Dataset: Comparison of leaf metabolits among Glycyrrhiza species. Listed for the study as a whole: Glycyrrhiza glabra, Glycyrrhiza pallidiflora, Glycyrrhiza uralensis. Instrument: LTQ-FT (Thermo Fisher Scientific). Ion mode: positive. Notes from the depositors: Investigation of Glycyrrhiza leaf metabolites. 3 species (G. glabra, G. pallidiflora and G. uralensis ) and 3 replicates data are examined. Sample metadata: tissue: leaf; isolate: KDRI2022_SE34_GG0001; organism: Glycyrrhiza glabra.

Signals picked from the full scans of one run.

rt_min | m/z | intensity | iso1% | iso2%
33.47 | 1286.454 | 5.3e4 | 117 | -
33.47 | 405.155 | 4.9e4 | - | -
33.47 | 631.202 | 3.7e4 | - | -
33.47 | 655.188 | 3.5e4 | - | -
33.47 | 864.247 | 3.1e4 | 68 | -
33.47 | 220.094 | 3.1e4 | - | -
33.47 | 864.783 | 2.6e4 | - | -
33.49 | 667.187 | 1.3e5 | 34 | -
33.53 | 1031.440 | 6.1e4 | 48 | -
33.53 | 309.998 | 3.3e4 | - | -
33.59 | 863.260 | 1.2e5 | 32 | -
33.59 | 823.267 | 1.1e5 | 34 | -
33.59 | 435.129 | 7.3e4 | - | -
33.59 | 858.255 | 5.0e4 | 48 | -
33.59 | 308.001 | 4.3e4 | - | -
33.59 | 841.260 | 3.9e4 | 43 | -
33.59 | 863.210 | 3.3e4 | - | -
33.59 | 823.250 | 3.2e4 | 52 | -
33.59 | 272.086 | 3.2e4 | - | -
33.59 | 863.242 | 3.0e4 | - | -
33.59 | 406.111 | 2.9e4 | - | -
33.59 | 823.223 | 2.7e4 | 60 | -
33.59 | 879.269 | 2.5e4 | - | -
33.62 | 810.319 | 1.1e5 | 55 | -
33.62 | 815.275 | 9.4e4 | 48 | -
33.62 | 389.163 | 5.5e4 | - | -
33.62 | 384.129 | 4.0e4 | - | -
33.62 | 485.200 | 3.3e4 | - | -
33.62 | 858.287 | 3.2e4 | - | -
33.62 | 841.231 | 3.0e4 | - | -
33.64 | 416.123 | 3.5e4 | - | -
33.64 | 601.187 | 3.4e4 | - | -
33.66 | 235.181 | 1.0e5 | 19 | -
33.66 | 353.123 | 5.7e4 | - | -
33.66 | 457.111 | 3.1e4 | - | -
33.68 | 575.170 | 3.6e4 | 55 | -
33.68 | 760.234 | 2.7e4 | 70 | -
33.71 | 389.164 | 1.2e5 | - | -
33.71 | 763.243 | 9.6e4 | 48 | -
33.71 | 393.105 | 9.5e4 | 17 | -
33.71 | 741.261 | 8.7e4 | 47 | -
33.71 | 758.288 | 8.6e4 | 48 | -
33.71 | 393.112 | 7.4e4 | - | -
33.71 | 463.120 | 5.7e4 | 36 | -
33.71 | 390.107 | 4.5e4 | - | -
33.71 | 619.187 | 4.3e4 | - | -
33.71 | 533.129 | 4.3e4 | - | -
33.71 | 377.042 | 4.1e4 | - | -
33.71 | 779.208 | 3.4e4 | - | -
33.71 | 758.249 | 2.7e4 | 33 | -
33.73 | 667.298 | 8.0e4 | 45 | -
33.73 | 658.235 | 3.7e4 | 40 | -
33.73 | 718.301 | 3.2e4 | - | -
33.73 | 564.259 | 2.6e4 | - | -
33.75 | 635.161 | 4.5e4 | - | -
33.77 | 309.999 | 3.5e4 | - | -
33.77 | 913.299 | 2.6e4 | - | -
33.79 | 933.267 | 1.3e5 | 43 | 13
33.79 | 1125.686 | 2.5e4 | 34 | -
33.82 | 810.416 | 1.0e5 | 47 | -
33.82 | 395.204 | 4.7e4 | - | -
33.82 | 463.109 | 4.5e4 | 30 | -
33.82 | 933.209 | 2.8e4 | 41 | -
33.82 | 933.246 | 2.7e4 | - | -
33.82 | 581.187 | 2.6e4 | - | -
33.84 | 380.032 | 6.0e4 | - | -
33.84 | 377.042 | 3.9e4 | - | -
33.84 | 828.293 | 3.3e4 | 33 | -
33.84 | 685.199 | 2.9e4 | - | -
33.84 | 810.902 | 2.7e4 | - | -
33.87 | 373.222 | 6.8e4 | 20 | -
33.89 | 810.918 | 9.2e4 | 50 | -
33.89 | 904.347 | 4.1e4 | 40 | -
33.93 | 610.285 | 1.2e5 | 16 | -
33.93 | 481.205 | 4.6e4 | - | -
33.93 | 476.249 | 4.5e4 | - | -
33.93 | 700.245 | 4.0e4 | 40 | -
33.93 | 459.145 | 3.0e4 | - | -
33.96 | 451.124 | 9.5e4 | - | -
33.96 | 543.242 | 9.5e4 | 19 | -
33.96 | 380.032 | 5.9e4 | - | -
33.96 | 538.286 | 5.7e4 | 22 | -
33.96 | 705.201 | 3.2e4 | - | -
33.96 | 471.087 | 3.2e4 | - | -
33.96 | 503.249 | 2.9e4 | - | -
33.96 | 990.347 | 2.5e4 | 49 | -
33.96 | 715.209 | 2.5e4 | - | -
33.96 | 848.299 | 2.5e4 | - | -
33.99 | 693.192 | 7.1e4 | 29 | -
33.99 | 417.173 | 4.1e4 | - | -
33.99 | 665.172 | 3.1e4 | - | -
33.99 | 347.100 | 2.6e4 | - | -
33.99 | 963.278 | 2.5e4 | - | -
34.03 | 551.104 | 4.8e4 | - | -
34.03 | 1190.538 | 3.6e4 | - | -
34.03 | 395.191 | 3.5e4 | - | -
34.03 | 810.400 | 2.7e4 | - | -
34.03 | 810.373 | 2.7e4 | - | -
34.03 | 1118.724 | 2.6e4 | 69 | -
34.05 | 609.272 | 8.2e4 | 31 | -
